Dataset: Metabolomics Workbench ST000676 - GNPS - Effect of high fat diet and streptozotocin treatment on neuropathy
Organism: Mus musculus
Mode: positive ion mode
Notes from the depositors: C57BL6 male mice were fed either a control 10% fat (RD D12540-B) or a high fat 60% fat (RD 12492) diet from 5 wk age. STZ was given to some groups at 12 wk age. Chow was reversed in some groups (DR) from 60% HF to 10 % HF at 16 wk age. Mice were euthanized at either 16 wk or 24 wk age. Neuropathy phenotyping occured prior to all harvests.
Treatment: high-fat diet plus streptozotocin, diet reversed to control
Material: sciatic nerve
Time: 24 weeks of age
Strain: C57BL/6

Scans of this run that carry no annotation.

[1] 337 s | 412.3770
59.0654 (1), 88.1134 (2), 95.0883 (1), 107.0897 (1), 113.0567 (2), 138.1340 (2), 151.1398 (1), 156.1401 (14), 174.1416 (2), 227.1957 (1), 297.2808 (12), 338.3329 (3), 395.3904 (16), 412.3755 (100)

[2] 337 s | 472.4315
71.0501 (4), 88.1218 (6), 129.0537 (7), 283.2835 (19), 413.2568 (5), 413.2812 (21), 414.2616 (19), 437.3670 (6), 437.3996 (15), 437.4157 (8), 455.3213 (37), 455.4086 (3), 455.4387 (8), 472.4341 (100)

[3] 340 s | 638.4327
88.1133 (15), 509.1844 (22), 565.2475 (16), 621.3083 (100), 638.4288 (75)

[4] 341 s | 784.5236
219.1742 (98), 599.5017 (10), 784.5186 (100)

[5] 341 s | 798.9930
149.0214 (12), 184.0727 (7), 327.2841 (7), 391.2796 (55), 613.5190 (100), 614.5007 (11), 614.5319 (6), 614.5509 (9), 618.5886 (8), 740.4847 (8), 741.5399 (7), 780.6129 (22), 780.6383 (13), 780.6610 (5)

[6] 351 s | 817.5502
184.0724 (12), 219.1737 (23), 364.1865 (4), 470.2253 (8), 526.2908 (8), 576.2704 (3), 582.3570 (4), 628.5298 (4), 632.3272 (5), 688.3890 (9), 759.5691 (7), 772.5252 (5), 799.6495 (8), 817.5475 (100)

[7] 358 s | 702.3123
184.0728 (100), 185.0752 (8), 282.2834 (6), 339.2828 (5), 446.3008 (16), 561.4963 (9), 576.4922 (5), 684.5470 (8), 685.4413 (5), 685.5355 (4)

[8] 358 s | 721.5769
184.0728 (19), 185.0765 (2), 186.0771 (1), 336.2293 (1), 385.2757 (2), 386.2753 (3), 580.4794 (2), 606.5429 (1), 721.5757 (100)

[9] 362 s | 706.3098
184.0728 (100), 185.0758 (20), 186.0773 (15), 704.2906 (5)

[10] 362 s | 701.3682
184.0728 (41), 264.2680 (20), 265.2695 (15), 282.2786 (5), 503.5024 (10), 520.5065 (8), 521.5120 (34), 539.5256 (8), 603.5335 (10), 682.5581 (5), 683.5611 (100)

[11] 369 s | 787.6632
184.0733 (33), 601.5160 (6), 602.5193 (66), 603.5298 (13), 646.4896 (8), 682.5475 (4), 729.5880 (100), 744.5005 (4), 787.6591 (20)

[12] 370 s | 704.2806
184.0733 (100), 185.0762 (12)

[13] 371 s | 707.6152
124.9999 (5), 184.0730 (100), 185.0758 (41), 705.2834 (10)

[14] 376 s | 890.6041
613.5527 (13), 630.5844 (12), 705.5802 (95), 790.6588 (10), 792.6617 (29), 807.5711 (5), 810.6734 (9), 832.5826 (20), 873.5848 (4), 890.5949 (100)

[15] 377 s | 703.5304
184.0730 (100), 577.5183 (62)

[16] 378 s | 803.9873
184.0727 (100), 220.1827 (10), 413.2686 (15), 520.3149 (9), 587.5374 (12), 599.5013 (13), 618.5574 (90), 621.4753 (25), 623.6295 (20), 732.5539 (21), 745.4792 (45), 782.5596 (23), 783.5655 (33), 785.6004 (11)

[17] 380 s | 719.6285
184.0729 (100), 185.0761 (35), 186.0772 (15), 578.5211 (15), 701.5856 (6)

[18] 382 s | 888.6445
262.2534 (6), 264.2687 (5), 610.5917 (10), 628.6027 (23), 646.6124 (4), 790.6561 (100), 808.6661 (32)

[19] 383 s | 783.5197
125.0007 (7), 184.0735 (100), 185.0765 (41), 781.0740 (17)

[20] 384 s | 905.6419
116.1439 (6), 262.2610 (4), 606.5530 (5), 610.5916 (8), 628.5399 (15), 628.6082 (28), 655.5638 (4), 790.6572 (100), 808.6664 (42), 808.6994 (6), 888.6288 (84), 905.6407 (5)

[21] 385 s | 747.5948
184.0729 (19), 185.0755 (1), 339.2890 (1), 340.2910 (2), 603.5339 (2), 604.5385 (22), 606.5417 (1), 729.5856 (1), 730.5420 (2), 730.5723 (1), 747.5854 (100)

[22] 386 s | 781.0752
146.9814 (12), 184.0721 (30), 575.5038 (21), 576.4979 (5), 597.4842 (84), 598.4869 (26), 605.5418 (4), 721.4758 (100), 722.4797 (38), 722.5454 (4), 758.5629 (7)

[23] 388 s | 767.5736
339.2895 (5), 340.2929 (5), 625.5183 (11), 626.5227 (100)

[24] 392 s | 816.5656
184.0729 (10), 631.5653 (100), 675.5345 (38), 758.5692 (78), 816.5715 (95)

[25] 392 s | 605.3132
117.0105 (6), 347.1781 (1), 575.3032 (33), 605.3148 (100)

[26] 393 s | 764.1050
184.0737 (30), 566.5166 (9), 578.5082 (8), 579.5259 (33), 584.5500 (9), 585.5686 (4), 623.5054 (100), 706.5036 (5), 706.5366 (14), 721.4567 (7), 746.5829 (16), 746.6354 (13), 747.5752 (10), 747.6205 (12)

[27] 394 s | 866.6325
184.0731 (7), 681.5793 (100), 808.5829 (78)

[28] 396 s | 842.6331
184.0725 (10), 657.5781 (37), 784.5834 (100)

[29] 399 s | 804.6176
184.0733 (14), 605.5492 (26), 619.5684 (11), 746.5671 (100)

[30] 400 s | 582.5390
252.2707 (10), 264.2683 (42), 282.2767 (8), 534.5215 (13), 546.5151 (16), 546.5508 (5), 564.5352 (100), 582.5394 (26)

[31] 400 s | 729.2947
184.0735 (8), 264.2688 (31), 265.2717 (12), 531.5314 (13), 548.5386 (24), 549.5441 (43), 567.5525 (15), 710.5946 (26), 711.5958 (100)

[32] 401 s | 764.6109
184.0728 (11), 185.0759 (2), 186.0789 (2), 579.5325 (8), 623.5037 (23), 705.4836 (2), 706.5364 (5), 721.4796 (1), 764.6045 (100)

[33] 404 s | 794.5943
184.0734 (13), 185.0763 (2), 186.0785 (1), 264.2698 (1), 265.2717 (1), 609.5598 (1), 614.6142 (1), 653.5427 (2), 735.5720 (2), 736.5750 (13), 794.5985 (100)

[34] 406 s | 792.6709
184.0728 (100), 264.2691 (6), 605.5455 (6), 606.5525 (11), 607.5541 (58), 612.6030 (4), 651.5323 (69), 734.5681 (72), 792.6733 (13)

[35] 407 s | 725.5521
203.1798 (5), 266.2814 (5), 267.2855 (4), 270.2290 (4), 279.2695 (5), 361.2733 (90), 362.2765 (100), 364.2604 (61), 365.2624 (58), 484.2824 (7), 485.2834 (10), 583.5033 (5), 584.5111 (60), 707.5305 (5)

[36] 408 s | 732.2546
184.0728 (100), 185.0778 (7), 264.2675 (5), 265.2691 (4), 550.5392 (5), 551.5558 (5), 589.5153 (4), 590.5254 (7), 591.5159 (7), 713.6005 (22), 714.6024 (12)

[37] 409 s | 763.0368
124.9998 (5), 184.0730 (100), 185.0760 (40), 186.0775 (17), 760.1533 (5)

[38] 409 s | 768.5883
184.0731 (14), 627.5345 (45), 760.5836 (10), 768.5819 (100)

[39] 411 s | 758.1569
184.0730 (100), 755.5939 (5)

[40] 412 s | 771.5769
184.0731 (40), 262.2538 (6), 572.5386 (4), 573.5442 (19), 590.5488 (5), 591.5550 (30), 599.4995 (8), 628.5390 (7), 629.5392 (7), 630.5459 (30), 723.4918 (11), 753.6049 (85), 760.5842 (100), 761.5933 (8)

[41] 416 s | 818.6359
184.0732 (12), 633.5786 (9), 677.5492 (13), 760.5840 (100)

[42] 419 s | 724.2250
119.0857 (5), 279.2706 (10), 335.2553 (12), 339.2742 (8), 361.2739 (100), 361.2958 (9), 364.2650 (67), 577.4979 (12), 577.5230 (88), 581.5471 (8), 582.5295 (5), 583.4943 (13), 583.5244 (51), 706.5391 (17)

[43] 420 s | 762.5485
184.0734 (100), 185.0764 (43), 186.0781 (19), 385.2756 (6), 760.1537 (8)

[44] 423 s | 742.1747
184.0716 (8), 264.2666 (23), 278.2812 (15), 544.5570 (10), 550.5455 (10), 550.5607 (7), 562.5485 (36), 568.5861 (7), 580.5602 (11), 601.5098 (27), 627.5210 (7), 627.5488 (12), 724.6075 (100), 724.6499 (5)

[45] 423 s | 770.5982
341.3043 (5), 342.3081 (7), 627.5350 (11), 628.5377 (19), 629.5402 (100)

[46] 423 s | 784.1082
184.0734 (100), 185.0739 (5), 262.2527 (11), 586.5566 (16), 600.5013 (20), 604.5578 (15), 604.5837 (8), 628.5421 (4), 642.5703 (9), 724.4925 (20), 725.5029 (5), 765.6341 (9), 766.6203 (86), 782.5785 (6)

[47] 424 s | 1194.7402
289.1504 (5), 937.1064 (6), 1087.3373 (6), 1120.3599 (28), 1120.6967 (11), 1139.3647 (5), 1173.2604 (8), 1177.7063 (6), 1183.3835 (100), 1183.7202 (33), 1184.0508 (6), 1189.0592 (12), 1189.3927 (6), 1194.7321 (7)

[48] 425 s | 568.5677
266.2855 (5), 284.2956 (14), 532.5446 (11), 550.5553 (73), 568.5625 (100)

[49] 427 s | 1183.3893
289.1499 (7), 887.5679 (4), 937.1045 (9), 993.6489 (7), 1050.1909 (8), 1087.3337 (10), 1120.3585 (40), 1120.6959 (13), 1123.7273 (6), 1139.3636 (6), 1173.2605 (10), 1177.7054 (11), 1178.0383 (4), 1183.3824 (100)

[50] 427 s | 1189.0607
289.1515 (5), 937.1033 (6), 993.6479 (6), 1050.1873 (7), 1087.3317 (8), 1120.3600 (36), 1120.6899 (12), 1139.3734 (5), 1173.2562 (10), 1177.7102 (9), 1183.3829 (100), 1183.7159 (35), 1184.0524 (5), 1189.0581 (13)

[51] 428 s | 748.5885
184.0732 (25), 285.2404 (2), 313.2737 (13), 341.3050 (2), 551.5032 (18), 569.5128 (6), 607.5521 (1), 748.5839 (100)

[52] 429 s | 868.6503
184.0736 (4), 683.5969 (100), 810.5952 (48)

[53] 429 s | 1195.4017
938.1047 (4), 993.6224 (5), 1050.6903 (5), 1088.0007 (11), 1120.6844 (7), 1121.0219 (27), 1140.0385 (7), 1174.2582 (5), 1178.3807 (9), 1183.7180 (6), 1184.0447 (100), 1184.3872 (12), 1189.7260 (10), 1195.4052 (10)

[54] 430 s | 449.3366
59.0635 (44), 431.4274 (7), 449.3432 (100)

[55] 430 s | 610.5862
59.0632 (15), 252.2698 (4), 264.2681 (17), 282.2791 (2), 312.2612 (4), 338.2769 (3), 339.2750 (4), 534.5294 (2), 562.5562 (5), 574.5539 (15), 575.4932 (13), 592.5650 (50), 593.5003 (4), 610.5843 (100)

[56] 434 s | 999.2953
281.0508 (15), 341.0018 (46), 355.0667 (63), 355.0817 (17), 356.0760 (29), 371.1007 (81), 372.1126 (17), 429.0927 (64), 430.0651 (11), 430.0987 (17), 445.1012 (25), 503.1156 (28), 520.1401 (12), 964.2480 (100)

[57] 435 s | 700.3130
309.2358 (32), 311.2445 (13), 311.2600 (100), 311.2980 (6), 313.2734 (19), 339.3009 (7), 362.2439 (14), 388.2621 (40), 390.2761 (87), 559.4999 (69)

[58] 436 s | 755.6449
252.2672 (6), 264.2674 (41), 265.2710 (28), 563.5562 (14), 574.5545 (19), 575.5584 (100), 577.5723 (19), 592.5630 (5), 593.5673 (36), 613.5524 (7), 614.5576 (65)

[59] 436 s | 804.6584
184.0725 (11), 746.6041 (100), 804.6516 (17)

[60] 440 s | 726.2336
337.2587 (16), 337.2719 (7), 339.2889 (100), 388.2530 (29), 388.2779 (32), 390.2661 (8), 390.2800 (5), 392.2860 (8), 462.3105 (14), 585.5115 (13), 585.5410 (16)

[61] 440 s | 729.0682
292.3000 (6), 339.2890 (100), 340.2935 (17), 390.2759 (58), 391.2806 (10), 462.2970 (9), 587.5378 (31), 588.5428 (11), 710.5468 (5)

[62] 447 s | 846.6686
184.0736 (10), 661.6043 (9), 788.6155 (100), 846.6663 (29)

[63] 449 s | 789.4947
125.0002 (9), 184.0728 (100), 184.9616 (6), 185.0751 (34), 525.3723 (5), 787.1017 (21)

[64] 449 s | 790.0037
125.0003 (10), 184.0728 (100), 185.0754 (37), 787.1016 (12)

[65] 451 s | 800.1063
184.0724 (32), 602.5822 (6), 619.5885 (5), 620.5920 (54), 638.6033 (100), 764.6370 (11), 781.6373 (15), 782.6444 (13), 788.6072 (11), 789.6119 (11), 800.1024 (4)

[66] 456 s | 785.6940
184.0735 (94), 604.6031 (11), 605.6041 (60), 622.6127 (18), 623.6166 (100), 767.6446 (13)

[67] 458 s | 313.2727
57.0710 (2), 69.0712 (3), 71.0939 (1), 85.1033 (2), 91.0552 (22), 103.0799 (2), 121.0299 (2), 149.0243 (26), 205.0825 (8), 205.1106 (2), 239.2336 (4), 257.2575 (4), 296.1979 (2), 313.2742 (100)

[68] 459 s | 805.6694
143.1539 (2), 184.0734 (15), 392.2901 (5), 393.2957 (4), 413.3022 (8), 414.3053 (11), 606.5487 (2), 608.5825 (2), 626.5823 (2), 643.6334 (1), 664.5757 (7), 747.6156 (11), 788.6668 (3), 805.6620 (100)

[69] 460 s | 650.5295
262.2539 (18), 353.2690 (26), 379.2831 (25), 407.3198 (16), 545.4578 (14), 573.4833 (17), 602.5970 (5), 614.5757 (4), 614.6051 (10), 632.6043 (83), 633.4962 (5), 650.5361 (100)

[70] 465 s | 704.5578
184.0719 (3), 285.2411 (1), 313.2736 (33), 392.2937 (19), 436.2787 (2), 563.5359 (11), 686.5544 (2), 704.5536 (100)

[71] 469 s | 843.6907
264.2686 (6), 616.6027 (6), 628.6006 (24), 646.6114 (30), 664.6228 (4), 808.6638 (100), 826.6747 (81)

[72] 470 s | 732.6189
308.3022 (6), 339.2896 (68), 340.2934 (100), 341.2962 (64), 392.2927 (37), 393.2959 (58), 394.2986 (38), 463.2988 (8), 464.3015 (8), 589.5535 (7), 590.5551 (11), 591.5636 (78), 714.5671 (10)

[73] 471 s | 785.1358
264.2679 (36), 586.5914 (14), 604.6003 (47), 605.6053 (9), 622.6145 (6), 766.6543 (100), 767.6524 (30)

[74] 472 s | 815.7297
124.9995 (4), 184.0730 (100), 185.0760 (50), 186.0776 (22), 653.6226 (4), 797.6781 (19), 813.0856 (11)

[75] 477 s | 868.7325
59.0636 (3), 264.2690 (3), 612.6062 (3), 630.6172 (13), 648.6279 (2), 792.6697 (31), 810.6771 (10), 865.9600 (1), 868.7314 (100)

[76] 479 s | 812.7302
264.2682 (9), 265.2717 (9), 614.6140 (10), 630.6167 (5), 631.6200 (11), 632.6267 (44), 650.6427 (30), 794.6757 (100)

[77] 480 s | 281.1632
121.0294 (5), 123.0368 (6), 149.0235 (56), 150.0265 (91), 151.0298 (100), 206.0906 (12), 207.0908 (21), 281.1642 (29)

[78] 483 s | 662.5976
203.1797 (7), 269.2269 (11), 287.2372 (19), 341.3054 (100), 361.2741 (21), 627.5345 (20), 645.5433 (36)

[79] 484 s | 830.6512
184.0729 (4), 632.6269 (9), 633.6357 (25), 648.6294 (7), 649.6277 (14), 650.6339 (62), 651.6458 (64), 666.6393 (12), 667.6371 (33), 668.6456 (100), 772.6167 (8), 812.6878 (12), 813.6969 (83)

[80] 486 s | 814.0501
184.0732 (60), 632.6322 (13), 633.6351 (61), 650.6430 (19), 651.6454 (100), 795.6770 (10)

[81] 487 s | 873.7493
184.0723 (17), 687.6273 (6), 688.6276 (69), 815.6953 (100)

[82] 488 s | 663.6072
203.1794 (7), 269.2263 (12), 270.2289 (11), 287.2372 (22), 288.2393 (19), 341.3052 (98), 342.3086 (100), 361.2733 (18), 362.2765 (23), 495.2648 (6), 607.3897 (7), 628.5374 (74), 645.6356 (9), 646.5470 (84)

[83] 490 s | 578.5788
266.2842 (20), 284.2937 (3), 301.1378 (2), 312.3250 (7), 560.5739 (27), 578.5845 (100)

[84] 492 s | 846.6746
184.0724 (4), 264.2683 (2), 631.6127 (11), 648.6264 (2), 649.6315 (15), 661.6113 (35), 667.6407 (2), 788.6149 (25), 811.6815 (49), 829.6935 (34), 846.6719 (100)

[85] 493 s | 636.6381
264.2686 (34), 282.2802 (5), 600.6115 (9), 618.6193 (100), 636.6304 (40)

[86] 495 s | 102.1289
60.0469 (100), 60.0828 (20), 102.1276 (69)

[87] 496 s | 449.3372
59.0633 (53), 368.3486 (3), 449.3382 (100)

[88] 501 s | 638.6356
264.2700 (3), 284.2945 (7), 339.2890 (7), 341.3066 (7), 354.3734 (3), 509.1713 (3), 602.6192 (7), 603.5333 (16), 620.6307 (73), 621.3157 (3), 638.6409 (100)

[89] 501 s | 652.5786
264.2673 (14), 265.2723 (17), 266.2755 (7), 616.6299 (10), 617.5491 (8), 634.6396 (100), 652.5822 (5)

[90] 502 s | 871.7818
59.0634 (10), 264.2682 (6), 615.6257 (9), 632.6304 (10), 633.6371 (35), 651.6456 (7), 794.6854 (11), 795.6895 (100), 812.6977 (4), 813.6987 (32), 868.9658 (4)

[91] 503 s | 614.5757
264.2683 (100), 313.2734 (15), 341.3051 (15), 579.5341 (43)
